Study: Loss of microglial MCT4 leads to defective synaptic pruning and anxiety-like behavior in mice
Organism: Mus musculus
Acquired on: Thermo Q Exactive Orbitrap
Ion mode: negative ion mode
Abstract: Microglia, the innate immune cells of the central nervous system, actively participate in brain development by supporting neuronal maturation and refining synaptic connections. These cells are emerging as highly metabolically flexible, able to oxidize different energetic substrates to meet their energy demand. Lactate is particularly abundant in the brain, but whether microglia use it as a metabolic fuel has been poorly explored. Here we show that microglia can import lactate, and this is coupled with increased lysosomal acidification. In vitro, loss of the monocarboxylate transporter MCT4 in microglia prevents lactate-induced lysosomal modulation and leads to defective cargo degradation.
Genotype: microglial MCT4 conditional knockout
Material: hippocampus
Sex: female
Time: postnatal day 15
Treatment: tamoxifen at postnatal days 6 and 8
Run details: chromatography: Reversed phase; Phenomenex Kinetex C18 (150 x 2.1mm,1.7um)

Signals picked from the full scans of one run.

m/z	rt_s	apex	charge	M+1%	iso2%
148.014	136	2.0e4	-	-	-
183.030	136	1.9e4	-	-	-
132.030	136	1.8e4	-	-	-
200.057	136	1.8e4	-	-	-
175.025	136	1.8e4	-	-	-
135.019	136	1.8e4	-	-	-
121.003	136	1.6e4	-	-	-
162.030	136	1.5e4	-	-	-
132.006	136	1.5e4	-	-	-
169.014	136	1.5e4	-	-	-
199.036	136	1.3e4	-	-	-
155.022	136	1.1e4	-	-	-
171.041	136	9.6e3	-	-	-
207.042	136	9.3e3	-	-	-
204.052	136	7.0e3	-	-	-
147.019	136	7.0e3	-	-	-
201.052	136	6.3e3	-	-	-
77.013	136	5.9e3	-	-	-
164.082	136	5.8e3	-	-	-
117.019	137	1.0e5	-	-	-
883.533	137	9.7e4	1	48	17
145.014	137	8.0e4	-	-	-
143.035	137	6.9e4	1	8	8
132.019	137	6.8e4	-	-	-
155.035	137	6.6e4	-	-	-
161.046	137	5.6e4	-	-	-
170.046	137	5.4e4	-	-	-
146.035	137	5.4e4	-	-	-
156.030	137	5.0e4	-	-	-
168.030	137	3.4e4	-	-	-
158.035	137	3.4e4	-	-	-
171.030	137	3.3e4	-	-	-
136.014	137	3.1e4	-	-	-
172.025	137	2.7e4	-	-	-
169.051	137	2.7e4	-	-	-
198.041	137	2.5e4	-	-	-
121.014	137	2.4e4	-	-	-
144.043	137	2.4e4	-	-	-
157.014	137	2.4e4	-	-	-
140.024	137	2.3e4	-	-	-
131.011	137	2.1e4	-	-	-
184.025	137	2.0e4	-	-	-
185.046	137	2.0e4	-	-	-
160.025	137	1.8e4	-	-	-
129.032	137	1.8e4	-	-	-
158.010	137	1.6e4	-	-	-
154.027	137	1.6e4	-	-	-
146.022	137	1.4e4	-	-	-
160.014	137	1.4e4	-	-	-
194.046	137	1.4e4	-	-	-
114.008	137	1.2e4	-	-	-
156.019	137	1.2e4	-	-	-
172.051	137	1.1e4	-	-	-
221.057	137	1.0e4	-	-	-
160.038	137	1.0e4	-	-	-
145.027	137	1.0e4	-	-	-
210.041	137	9.6e3	-	-	-
199.061	137	9.5e3	-	-	-
165.020	137	9.0e3	-	-	-
187.025	137	8.9e3	-	-	-
239.068	137	8.9e3	-	-	-
119.047	137	8.5e3	-	-	-
208.062	137	8.4e3	-	-	-
237.053	137	8.4e3	-	-	-
211.037	137	8.3e3	-	-	-
133.027	137	8.2e3	-	-	-
223.037	137	8.0e3	-	-	-
156.007	137	7.6e3	-	-	-
193.026	137	7.2e3	-	-	-
214.036	137	7.1e3	-	-	-
215.068	137	7.0e3	-	-	-
228.052	137	6.3e3	-	-	-
215.032	137	6.2e3	-	-	-
224.068	137	5.8e3	-	-	-
195.030	137	5.5e3	-	-	-
173.033	137	5.5e3	-	-	-
200.021	137	5.3e3	-	-	-
94.003	137	5.7e4	-	-	-
66.008	137	4.9e4	-	-	-
80.000	137	4.3e4	-	-	-
107.011	137	3.9e4	-	-	-
102.008	137	3.8e4	-	-	-
95.024	137	3.7e4	-	-	-
89.013	137	3.7e4	-	-	-
111.018	137	2.4e4	-	-	-
96.008	137	2.3e4	-	-	-
106.003	137	2.3e4	-	-	-
858.521	137	2.0e4	-	-	-
79.016	137	1.5e4	-	-	-
82.016	137	1.3e4	-	-	-
140.009	137	8.1e3	-	-	-
139.025	137	6.8e3	-	-	-
105.019	137	6.2e3	-	-	-
100.014	138	8.7e3	-	-	-
105.008	138	6.5e3	-	-	-
109.022	138	5.7e3	-	-	-
158.022	138	8.1e3	-	-	-
133.014	139	5.9e4	-	-	-
128.011	139	2.5e4	-	-	-
166.015	139	1.4e4	-	-	-
857.517	139	4.0e4	-	-	-
235.073	139	6.1e3	-	-	-
859.523	139	6.1e3	-	-	-
195.067	139	5.8e3	-	-	-
341.174	140	5.1e4	-	-	-
389.274	140	2.7e4	1	25	-
299.259	140	1.4e4	-	-	-
363.184	140	1.3e4	-	-	-
347.262	140	8.5e3	-	-	-
545.263	140	6.7e3	-	-	-
789.528	140	1.9e4	-	-	-
241.084	140	6.9e3	-	-	-
470.260	141	4.5e4	1	27	-
403.288	141	4.4e4	-	-	-
82.028	141	4.2e4	-	-	-
82.039	141	4.1e4	-	-	-
96.055	141	3.8e4	-	-	-
138.066	141	3.5e4	-	-	-
446.241	141	2.8e4	-	-	-
134.071	141	2.7e4	-	-	-
188.093	141	2.2e4	-	-	-
189.077	141	2.2e4	-	-	-
80.024	141	2.0e4	-	-	-
108.055	141	2.0e4	-	-	-
212.093	141	2.0e4	-	-	-
227.104	141	1.9e4	-	-	-
405.304	141	1.6e4	-	-	-
128.011	141	1.6e4	-	-	-
467.232	141	1.6e4	-	-	-
164.045	141	1.5e4	-	-	-
373.277	141	1.5e4	-	-	-
132.899	141	1.4e4	-	-	-
378.293	141	1.4e4	-	-	-
579.356	141	1.3e4	-	-	-
455.267	141	1.3e4	-	-	-
137.890	141	1.2e4	-	-	-
178.061	141	1.2e4	-	-	-
81.044	141	1.2e4	-	-	-
204.088	141	1.2e4	-	-	-
266.116	141	1.0e4	-	-	-
251.105	141	1.0e4	-	-	-
187.081	141	9.7e3	-	-	-
172.070	141	9.6e3	-	-	-
228.088	141	9.5e3	-	-	-
193.072	141	8.9e3	-	-	-
238.084	141	8.9e3	-	-	-
122.071	141	8.7e3	-	-	-
151.061	141	8.5e3	-	-	-
179.056	141	8.5e3	-	-	-
197.082	141	8.2e3	-	-	-
521.219	141	8.0e3	-	-	-
779.516	141	7.9e3	-	-	-
226.084	141	7.7e3	-	-	-
215.104	141	7.5e3	-	-	-
149.082	141	7.5e3	-	-	-
191.093	141	7.3e3	-	-	-
170.071	141	6.8e3	-	-	-
111.055	141	6.7e3	-	-	-
131.060	141	6.6e3	-	-	-
148.070	141	6.3e3	-	-	-
427.181	141	6.3e3	-	-	-
429.213	141	6.2e3	-	-	-
230.104	141	6.1e3	-	-	-
139.014	141	6.1e3	-	-	-
466.309	141	6.1e3	-	-	-
122.054	141	6.0e3	-	-	-
219.088	141	5.8e3	-	-	-
113.034	141	5.5e3	-	-	-
368.218	141	5.4e3	-	-	-
218.104	141	5.2e3	-	-	-
136.890	141	9.5e4	-	-	-
135.893	141	2.9e4	-	-	-
381.260	141	5.5e3	-	-	-
74.023	141	5.5e3	-	-	-
84.019	141	4.5e3	-	-	-
160.070	142	6.8e3	-	-	-
117.044	142	6.1e3	-	-	-
138.018	142	4.9e3	-	-	-
65.013	142	7.7e4	-	-	-
225.185	142	5.2e4	-	-	-
180.032	142	1.7e4	-	-	-
158.054	142	1.0e4	-	-	-
188.020	142	6.6e3	-	-	-
214.109	142	5.9e3	-	-	-
125.899	142	5.9e3	-	-	-
127.014	142	5.7e3	-	-	-
174.066	142	5.7e3	-	-	-
98.011	143	1.6e4	-	-	-
404.291	143	1.1e4	-	-	-
451.291	143	9.8e3	-	-	-
536.407	143	9.5e3	-	-	-
404.328	143	8.0e3	-	-	-
470.286	143	6.6e3	-	-	-
157.086	143	6.0e3	-	-	-
114.018	143	5.9e3	-	-	-
101.023	143	5.6e3	-	-	-
100.002	143	5.6e3	-	-	-
190.036	143	1.3e4	-	-	-
202.036	143	1.2e4	-	-	-
225.052	143	1.1e4	-	-	-
